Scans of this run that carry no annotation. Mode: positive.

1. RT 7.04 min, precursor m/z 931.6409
(137.0901,5); (244.1685,13); (272.1701,5); (285.1696,5);
(297.8278,5); (387.2343,6); (506.3317,5); (525.3598,5);
(573.1471,5); (774.7974,5); (795.5504,6); (853.5240,6);
(878.5903,5); (911.6310,6); (928.6542,10); (929.1738,9);
(929.6379,6); (931.6372,100)

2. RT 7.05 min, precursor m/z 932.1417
(101.0948,3); (117.0897,7); (175.1311,5); (273.1860,4);
(322.7284,4); (389.2505,4); (621.4195,6); (679.4608,7);
(735.4719,4); (737.5045,4); (796.5552,4); (928.1883,4);
(928.6602,12); (929.1679,16); (929.6644,19); (930.1935,6);
(930.6306,47); (932.1469,100)

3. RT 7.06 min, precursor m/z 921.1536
(115.0702,41); (117.0869,60); (157.1187,29); (175.1310,53);
(186.1214,46); (215.1450,50); (243.1571,37); (244.1644,48);
(273.1853,62); (302.2094,52); (505.3510,29); (621.4108,29);
(679.4610,61); (795.5438,29); (916.6158,39); (917.1255,100);
(917.6208,85); (918.1260,32)

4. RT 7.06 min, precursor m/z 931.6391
(101.0915,6); (117.0941,3); (175.1361,5); (185.1134,5);
(273.1839,3); (302.2083,4); (312.2248,4); (371.2513,3);
(505.3322,5); (628.7534,3); (679.4543,3); (795.5460,5);
(797.6853,3); (912.6379,3); (928.6581,5); (929.1674,12);
(929.6686,17); (931.6440,100)

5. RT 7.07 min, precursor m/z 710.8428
(108.0822,10); (117.0862,17); (137.1000,7); (166.1289,10);
(173.1175,9); (177.1226,7); (186.1210,9); (195.1489,11);
(215.1462,11); (224.1690,12); (233.1766,16); (291.2146,7);
(337.1081,10); (365.1364,100); (366.1398,22); (707.5827,50);
(707.6617,7); (708.5933,34)

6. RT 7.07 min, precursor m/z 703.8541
(117.0866,21); (137.1044,13); (157.1199,11); (166.1246,9);
(175.1300,18); (195.1613,6); (215.1462,6); (233.1719,9);
(291.2162,6); (310.2832,6); (365.1360,100); (366.1379,14);
(367.2763,6); (407.2910,8); (505.3278,7); (582.0449,6);
(623.2455,6); (696.3535,6)

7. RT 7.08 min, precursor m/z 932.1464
(117.0874,2); (244.1639,3); (302.2083,3); (331.7299,2);
(389.2469,2); (466.7307,2); (621.4285,3); (737.4993,3);
(853.5750,2); (910.3824,2); (920.6402,2); (928.1622,4);
(928.6620,3); (929.1637,17); (929.6677,10); (930.1627,12);
(930.6407,16); (932.1447,100)

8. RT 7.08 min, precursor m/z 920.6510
(101.0925,25); (117.0859,37); (175.1309,29); (186.1220,42);
(273.1868,40); (313.2043,25); (447.3001,25); (505.3420,25);
(563.3843,26); (621.4153,25); (679.4523,35); (737.4993,27);
(795.5519,24); (796.5516,34); (916.6132,44); (917.1205,100);
(917.6220,35); (918.1133,25)

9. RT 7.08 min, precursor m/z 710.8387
(108.0813,21); (115.0727,11); (137.1035,8); (157.1192,7);
(195.1462,7); (195.8026,19); (233.1747,18); (244.1650,8);
(262.1900,7); (291.2055,9); (365.1360,100); (366.1406,46);
(367.1357,8); (447.3043,6); (563.3754,10); (679.4534,7);
(707.5780,77); (708.5812,30)

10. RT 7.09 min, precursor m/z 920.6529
(99.0758,62); (101.0914,54); (117.0883,60); (157.1187,53);
(175.1302,62); (186.1218,77); (233.1721,67); (244.1653,53);
(273.1864,85); (302.2086,56); (360.2469,57); (505.3482,48);
(563.3792,57); (737.5037,45); (795.5433,48); (916.6249,100);
(917.1185,96); (917.6195,62)

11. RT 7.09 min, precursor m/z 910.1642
(87.0396,20); (99.0766,21); (108.0829,41); (115.0715,19);
(117.0879,70); (157.1200,25); (175.1311,74); (176.1345,17);
(233.1729,100); (251.1858,11); (262.1963,54); (273.2034,15);
(289.1971,11); (291.2177,46); (320.2398,11); (349.2541,26);
(541.4041,12); (657.4675,12)

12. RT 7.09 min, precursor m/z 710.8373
(81.0275,9); (108.0822,8); (115.0726,17); (117.0917,16);
(137.1039,22); (158.1207,7); (175.1309,23); (215.1440,10);
(244.1598,8); (273.1846,17); (305.8793,6); (365.1349,100);
(366.1386,51); (367.1612,7); (505.3530,8); (707.4860,14);
(707.5797,61); (708.5823,40)

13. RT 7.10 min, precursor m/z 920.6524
(117.0869,43); (157.1208,47); (175.1307,60); (186.1217,62);
(215.1413,69); (233.1751,35); (244.1647,69); (273.1874,100);
(302.2076,77); (331.2324,37); (505.3389,40); (621.4168,36);
(679.4696,32); (737.4979,46); (795.5394,38); (916.6124,61);
(917.1215,92); (917.6208,52)

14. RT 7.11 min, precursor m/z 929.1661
(81.0665,53); (99.0747,40); (101.0904,42); (117.0869,37);
(157.1183,78); (175.1300,61); (186.1250,81); (331.7307,40);
(358.2659,35); (388.2380,39); (389.2561,73); (621.4248,75);
(737.5034,46); (794.5381,40); (795.5461,72); (920.6378,54);
(926.6823,37); (929.1741,100)

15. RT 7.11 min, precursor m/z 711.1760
(108.0828,13); (115.0685,10); (117.0870,42); (137.1061,25);
(166.1271,28); (175.1282,25); (177.1172,10); (215.1456,15);
(224.1684,10); (233.1681,14); (291.2044,14); (365.1342,100);
(366.1369,45); (389.2505,10); (505.3369,15); (506.3350,10);
(707.5786,45); (708.5916,36)

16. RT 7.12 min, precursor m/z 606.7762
(79.0615,14); (83.0801,10); (87.0389,16); (99.0737,14);
(101.0936,10); (108.0818,100); (115.0696,32); (117.0877,55);
(137.1009,19); (138.0524,24); (157.1188,26); (166.1241,22);
(175.1297,25); (224.1722,14); (349.2634,12); (365.1451,10);
(483.3677,10); (542.4044,12)

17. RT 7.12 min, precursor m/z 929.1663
(101.0910,25); (117.0900,30); (157.1183,25); (175.1284,20);
(186.1207,39); (371.2400,29); (389.2466,22); (447.2972,22);
(505.3298,32); (621.4154,43); (680.4653,35); (737.5047,20);
(795.5424,27); (853.5855,35); (854.5847,25); (911.6254,25);
(912.6409,27); (929.1652,100)

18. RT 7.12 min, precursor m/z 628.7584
(108.0788,8); (117.0880,25); (175.1274,16); (176.9934,8);
(181.0928,8); (193.7710,18); (203.0908,9); (232.1124,15);
(233.1144,8); (244.1783,9); (261.1386,9); (291.1487,10);
(291.2193,8); (438.7868,10); (447.2961,10); (563.3716,8);
(625.5181,11); (628.7559,100)

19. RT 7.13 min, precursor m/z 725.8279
(117.0900,10); (137.1032,7); (157.1166,14); (204.1662,6);
(398.7977,6); (409.2688,6); (444.7684,9); (447.2969,10);
(495.2773,9); (503.3257,9); (552.3267,9); (607.3933,12);
(663.4547,33); (664.4604,18); (670.4457,6); (685.4345,12);
(723.6118,10); (725.8270,100)

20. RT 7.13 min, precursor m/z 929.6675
(99.0762,35); (117.0854,16); (186.1227,29); (206.1375,13);
(291.2161,12); (302.2178,14); (331.2275,21); (360.2523,13);
(389.2493,18); (447.2971,41); (563.3829,19); (621.4182,16);
(622.4189,17); (679.4454,19); (737.5039,12); (795.5417,22);
(911.6218,17); (929.6713,100)

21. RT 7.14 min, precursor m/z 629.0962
(87.0366,7); (117.0872,12); (155.0758,7); (157.1201,7);
(175.0648,9); (175.1287,10); (186.1250,14); (193.7678,12);
(194.0960,7); (233.1118,9); (249.0618,11); (290.1548,8);
(415.2494,7); (621.4164,8); (624.4691,7); (625.5374,7);
(627.4554,12); (629.0962,100)

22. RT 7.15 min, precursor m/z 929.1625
(99.0757,27); (157.1235,31); (175.1302,22); (206.1394,22);
(215.1460,14); (244.1652,15); (273.1849,26); (447.2965,24);
(505.3287,17); (563.3776,14); (621.4178,43); (679.4595,39);
(680.4688,14); (738.5141,17); (795.5388,22); (911.6155,21);
(921.1498,15); (929.1729,100)

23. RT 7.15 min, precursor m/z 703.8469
(99.0741,17); (101.0917,26); (108.0806,40); (115.0715,24);
(117.0862,77); (157.1194,13); (166.1260,16); (173.1161,8);
(175.1307,57); (176.1364,11); (233.1723,20); (234.1718,8);
(283.2620,8); (291.2199,13); (297.1039,8); (365.1354,100);
(366.1396,16); (581.4388,9)

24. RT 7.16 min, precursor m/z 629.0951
(101.0928,4); (117.0907,6); (137.1033,6); (157.1159,5);
(175.1317,9); (213.1202,5); (233.1767,4); (261.1342,4);
(271.1618,5); (273.1870,5); (291.1511,5); (306.2056,5);
(325.2198,7); (328.1792,8); (328.6854,6); (329.1817,5);
(621.4243,11); (629.0942,100)

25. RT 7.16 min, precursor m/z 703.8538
(87.0397,11); (101.0924,17); (108.0802,32); (115.0692,19);
(117.0870,75); (137.1062,15); (157.1197,10); (166.1299,21);
(175.1320,53); (176.1400,13); (195.1457,10); (233.1718,42);
(291.2191,13); (309.2296,11); (309.2885,12); (349.2654,18);
(365.1374,100); (366.1309,15)

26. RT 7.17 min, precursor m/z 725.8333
(108.0787,8); (117.0872,19); (157.1195,6); (175.1268,13);
(233.1703,10); (247.8293,8); (380.2510,6); (387.2305,8);
(438.2852,7); (447.2954,7); (563.3779,10); (609.4001,7);
(663.4528,19); (664.4555,9); (665.4716,8); (723.8456,11);
(724.1679,7); (725.8295,100)

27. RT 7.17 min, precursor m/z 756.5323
(108.0847,7); (175.1315,8); (245.2389,6); (260.2089,6);
(305.8690,14); (330.2339,9); (343.0939,6); (389.2578,7);
(400.9519,6); (408.2552,9); (437.7919,8); (445.2307,7);
(563.3735,6); (722.8185,7); (732.4065,6); (754.0752,7);
(754.5517,16); (756.5265,100)

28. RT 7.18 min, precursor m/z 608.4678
(99.0757,24); (108.0825,100); (115.0701,22); (117.0864,83);
(120.0405,17); (137.1029,27); (138.0515,80); (145.0956,8);
(157.1212,10); (166.1245,11); (175.1302,41); (176.1375,8);
(204.1528,9); (233.1745,29); (276.1936,40); (277.1968,8);
(291.2182,9); (349.2556,10)

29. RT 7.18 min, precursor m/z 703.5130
(99.0760,27); (108.0787,19); (115.0704,18); (117.0875,77);
(118.0910,14); (133.0839,13); (137.1029,38); (157.1204,24);
(166.1237,17); (175.1319,73); (176.1386,9); (204.1530,18);
(231.1568,15); (233.1730,59); (291.2150,31); (365.1383,100);
(425.3026,11); (646.3734,11)

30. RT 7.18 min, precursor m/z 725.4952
(101.0928,10); (115.0682,18); (117.0888,12); (157.1207,11);
(175.1317,20); (186.1199,11); (232.1096,10); (233.1726,26);
(302.2086,18); (545.3684,13); (551.3207,13); (607.4018,21);
(608.3905,11); (652.0592,10); (663.4589,41); (664.4656,21);
(723.8422,15); (725.4971,100)

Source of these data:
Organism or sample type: Homo sapiens
Mass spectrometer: maXis
Sample: material: skin; clinical group: healthy
Data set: DrugMetabolism
Keywords: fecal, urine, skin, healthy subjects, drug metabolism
